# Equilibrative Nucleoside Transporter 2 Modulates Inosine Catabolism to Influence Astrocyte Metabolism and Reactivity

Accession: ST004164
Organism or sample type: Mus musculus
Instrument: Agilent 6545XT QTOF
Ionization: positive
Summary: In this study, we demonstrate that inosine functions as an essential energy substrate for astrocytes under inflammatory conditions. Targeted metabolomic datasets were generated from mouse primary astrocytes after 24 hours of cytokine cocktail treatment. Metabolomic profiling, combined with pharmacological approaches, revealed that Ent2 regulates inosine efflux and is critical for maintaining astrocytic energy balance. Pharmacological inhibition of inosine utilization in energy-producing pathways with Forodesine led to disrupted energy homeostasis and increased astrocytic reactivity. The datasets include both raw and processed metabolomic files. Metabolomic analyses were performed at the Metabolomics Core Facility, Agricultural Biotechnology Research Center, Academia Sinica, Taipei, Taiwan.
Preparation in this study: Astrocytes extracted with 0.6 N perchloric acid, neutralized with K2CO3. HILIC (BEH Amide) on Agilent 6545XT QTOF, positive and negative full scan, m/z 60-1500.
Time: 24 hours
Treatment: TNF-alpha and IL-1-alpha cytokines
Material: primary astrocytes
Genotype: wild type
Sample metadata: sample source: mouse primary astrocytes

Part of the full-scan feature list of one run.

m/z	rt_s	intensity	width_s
230.186	420	7.2e3	8
98.096	420	6.1e3	95
216.226	420	1.9e3	124
142.086	421	4.5e3	9
129.138	424	7.7e3	66
146.165	424	5.0e3	65
89.108	427	6.3e3	92
173.074	427	2.3e3	23
357.249	429	1.0e4	9
358.252	430	1.6e3	10
261.174	431	1.5e4	22
175.144	432	2.5e3	9
298.186	434	3.3e3	10
369.249	443	2.5e3	10
709.935	456	8.0e4	3
710.078	456	8.0e4	3
828.089	456	7.7e4	3
993.705	456	6.8e4	3
993.505	456	6.8e4	3
828.423	456	5.7e4	3
709.791	456	5.4e4	3
827.922	456	5.4e4	3
993.304	456	4.6e4	3
710.364	456	3.5e4	3
994.106	456	2.7e4	3
827.754	456	1.8e4	3
828.757	456	1.6e4	3
993.102	456	1.5e4	3
998.100	456	7.7e3	3
621.444	456	7.2e3	4
621.318	456	6.7e3	4
997.698	456	5.9e3	3
998.300	456	5.4e3	3
621.193	456	5.2e3	3
998.500	456	3.4e3	3
1001.093	456	2.8e3	3
1001.294	456	2.7e3	3
832.085	456	2.4e3	3
1241.624	456	2.2e3	3
713.360	456	2.2e3	4
1001.494	456	2.2e3	3
1000.892	456	2.2e3	3
997.498	456	2.0e3	3
834.412	456	1.6e3	3
1241.373	456	1.6e3	3
721.217	456	1.5e3	3
721.073	456	1.4e3	3
710.221	457	5.9e4	3
993.906	457	4.8e4	3
709.648	457	1.9e4	3
710.507	457	1.7e4	3
997.900	457	8.5e3	3
621.569	457	5.1e3	4
831.751	457	3.4e3	3
713.074	457	2.6e3	4
713.218	457	2.5e3	4
831.583	457	2.1e3	4
621.068	457	2.1e3	4
712.931	457	1.9e3	4
621.820	457	1.8e3	3
1001.695	457	1.7e3	3
1242.126	457	1.5e3	3
482.269	463	2.4e3	9
712.363	463	1.8e3	3
712.219	463	1.7e3	4
246.181	472	2.4e3	7
206.151	479	2.1e3	15
779.701	484	2.3e3	20
952.855	484	1.9e3	24
714.727	484	1.8e3	18
779.519	485	2.6e3	23
952.297	485	1.7e3	21
952.520	485	2.9e3	22
779.610	485	2.4e3	22
952.409	485	2.4e3	23
952.632	486	3.3e3	20
952.743	487	2.2e3	23
779.792	487	1.8e3	23
779.428	489	2.1e3	22
714.643	491	1.4e3	18
714.810	491	1.4e3	16
174.160	535	1.9e3	14
343.144	537	6.1e3	18
685.279	537	2.8e3	16
176.091	537	3.5e3	19
510.196	538	2.3e3	18
224.128	672	4.9e3	390
104.071	683	1.5e3	260
201.102	750	2.7e3	105
123.081	760	1.5e3	134
223.976	767	1.5e3	100
116.106	779	8.0e3	84
58.065	783	3.5e3	96
122.081	789	2.4e3	254
138.066	813	1.6e3	109
